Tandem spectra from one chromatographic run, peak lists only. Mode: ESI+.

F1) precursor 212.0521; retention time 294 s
strong (>30%): 212.052
medium (5-30%): 109.011

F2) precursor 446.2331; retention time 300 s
strong (>30%): 446.233
medium (5-30%): 268.174 336.227 352.219
weak (<5%): 105.035 181.101 188.123 396.189

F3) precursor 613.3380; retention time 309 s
strong (>30%): 613.338
weak (<5%): 157.100 159.113 173.096 221.184 317.207 345.207 431.252 467.220 497.275 498.270 551.276 611.315 611.375

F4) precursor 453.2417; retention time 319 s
strong (>30%): 197.038 421.216
medium (5-30%): 179.028 198.026 199.032 241.027 422.219 453.241
weak (<5%): 95.083 98.063 109.101 111.984 119.084 123.117 129.997 147.116 151.033 153.068 180.014 189.162 215.047 223.019 242.028 243.027 292.229 403.205 423.215 424.212

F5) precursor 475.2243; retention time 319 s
strong (>30%): 475.223
medium (5-30%): 169.027 176.011 187.042 341.179 416.213
weak (<5%): 105.074 109.024 125.061 127.019 152.014 431.230 460.204

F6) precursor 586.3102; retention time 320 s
strong (>30%): 370.174 586.310
medium (5-30%): 371.177 414.199 456.244 457.247
weak (<5%): 136.072 221.194 233.129 247.106 285.191 372.178 415.199 428.253 458.254 584.333

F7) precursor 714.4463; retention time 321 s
strong (>30%): 714.448
medium (5-30%): 263.126 305.179 387.256 712.397

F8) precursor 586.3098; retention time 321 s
strong (>30%): 370.173 586.310
medium (5-30%): 371.178 414.202 456.247 457.250
weak (<5%): 120.043 136.073 137.080 150.052 208.098 231.146 232.133 247.104 257.093 269.129 287.141 329.183 330.170 360.186 371.240 372.183 386.171 415.200 416.211 429.241 458.253 584.572

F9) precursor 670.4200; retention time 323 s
strong (>30%): 670.421
medium (5-30%): 153.046 161.094 177.123 315.186 331.186 468.307

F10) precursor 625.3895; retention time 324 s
strong (>30%): 625.391
medium (5-30%): 331.954 393.966 622.028 623.030
weak (<5%): 197.136 200.103 254.100 329.953 381.204 558.009

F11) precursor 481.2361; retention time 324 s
strong (>30%): 197.037 421.215
medium (5-30%): 179.026 198.025 198.037 241.026 292.226 422.216 423.211 481.235
weak (<5%): 95.084 105.070 107.088 109.098 111.989 123.117 133.100 165.163 180.021 181.022 189.163 199.033 200.021 207.176 215.050 223.011 242.028 403.202

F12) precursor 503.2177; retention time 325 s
strong (>30%): 503.218
medium (5-30%): 443.199
weak (<5%): 109.027 176.010 263.012 445.181

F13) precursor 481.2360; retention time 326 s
strong (>30%): 197.038 421.214
medium (5-30%): 179.027 198.023 198.039 199.033 207.176 241.028 422.218 423.215 481.238
weak (<5%): 107.085 109.100 111.986 119.085 121.101 123.117 129.996 151.030 175.109 180.010 181.020 215.048 223.015 242.032 292.226 403.207 424.219

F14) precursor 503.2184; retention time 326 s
strong (>30%): 503.216
medium (5-30%): 443.194
weak (<5%): 176.011 265.182 268.033

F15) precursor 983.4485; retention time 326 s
strong (>30%): 503.220 504.218
medium (5-30%): 443.195 505.219 506.218
weak (<5%): 176.015 219.998 231.140 263.009 265.176 399.206

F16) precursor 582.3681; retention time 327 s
strong (>30%): 582.368
medium (5-30%): 170.109 171.063 227.175 566.426 579.335
weak (<5%): 155.068 199.096 199.179 208.100 213.115 229.102 232.092 271.151 340.254 370.180 456.251 565.341 567.434 580.305

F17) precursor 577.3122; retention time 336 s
strong (>30%): 221.190 577.309
medium (5-30%): 107.089 109.062 111.112 113.035 123.080 137.132 151.075 159.116 165.090 191.107 207.175 209.188 222.192 233.190 239.090 277.217 331.226 332.228 351.112 361.237 443.251 447.281 465.285 466.283 559.299
weak (<5%): 161.112

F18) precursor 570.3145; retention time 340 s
strong (>30%): 570.312
medium (5-30%): 250.142 370.172 371.175 456.242
weak (<5%): 163.082 231.091 247.104 254.093 285.188 361.237 387.173 428.265 443.253

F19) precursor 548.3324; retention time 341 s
strong (>30%): 128.071 207.112 208.097 211.132 225.123 548.331
medium (5-30%): 97.065 129.073 180.104 200.167 209.098 226.126 324.215 325.214 421.268 452.277
weak (<5%): 99.062 128.102 212.133 326.230

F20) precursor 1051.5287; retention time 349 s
strong (>30%): 537.259 539.258
medium (5-30%): 538.262 540.253
weak (<5%): 214.116 323.146 419.207 507.248 537.185 537.344 538.338 541.265 570.305

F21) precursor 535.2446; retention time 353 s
strong (>30%): 535.245
medium (5-30%): 121.064 209.983 265.175 288.230 289.233 475.221
weak (<5%): 266.249 348.252 532.378

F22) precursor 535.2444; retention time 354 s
strong (>30%): 535.243
medium (5-30%): 119.091 209.982 265.178 288.232 515.366 532.383
weak (<5%): 533.306

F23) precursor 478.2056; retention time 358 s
strong (>30%): 478.207
medium (5-30%): 105.070 129.070 131.083 145.103 197.044 231.193 271.154 344.254 345.259 366.243 375.220 476.247

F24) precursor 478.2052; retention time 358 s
strong (>30%): 478.206
medium (5-30%): 107.085 131.085 141.057 145.100 171.114 327.217 344.257 366.246 476.273
weak (<5%): 162.125 245.108

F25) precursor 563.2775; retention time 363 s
strong (>30%): 187.042 341.177
medium (5-30%): 155.014 169.029 188.046 189.036 342.178 428.211 429.213 561.377 563.286
weak (<5%): 113.058 125.061 127.024 155.140 190.047 274.076 309.160 341.230 343.170 513.237 531.253 545.260

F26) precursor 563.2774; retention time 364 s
strong (>30%): 187.042
medium (5-30%): 127.021 155.016 169.033 180.067 188.045 189.040 190.049 341.177 342.183 428.210 561.353
weak (<5%): 97.076 128.073 136.074 155.141 162.054 207.116 208.055 259.133 309.152 343.181 396.182 429.212 430.207 513.232 563.280

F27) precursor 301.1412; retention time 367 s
strong (>30%): 301.140
medium (5-30%): 119.085 145.101 156.089 199.155 245.080 268.003 283.030 285.217 286.240 299.065
weak (<5%): 107.083 129.070 147.116 155.083 161.131 162.972 185.134 253.200 265.018 281.052

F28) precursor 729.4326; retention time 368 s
strong (>30%): 729.430
medium (5-30%): 159.080 217.158 273.143 342.178 405.236 421.233 422.233 436.252 437.264 497.294 515.316 544.312 575.329 621.388 639.412 651.409 652.395 669.414 727.259 727.408 727.456
weak (<5%): 177.089 370.222 505.286 516.315

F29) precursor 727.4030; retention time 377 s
strong (>30%): 727.407
medium (5-30%): 147.080 382.211 405.229 437.252
weak (<5%): 273.147 299.155 421.229 724.437 725.405

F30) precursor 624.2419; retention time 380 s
strong (>30%): 212.031 311.100 357.105 451.129 497.134 498.137 624.241
medium (5-30%): 99.025 107.049 141.036 172.078 195.004 197.020 213.032 238.009 312.100 318.072 352.060 353.066 358.106 359.102 452.130 453.128 479.121 480.127 499.131 500.133 622.028

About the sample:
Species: Cyanobacteria
MS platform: maXis
Dataset: Cyanobacteria Plate 32 33 34
Tags: cyanobacterial extracts
MassIVE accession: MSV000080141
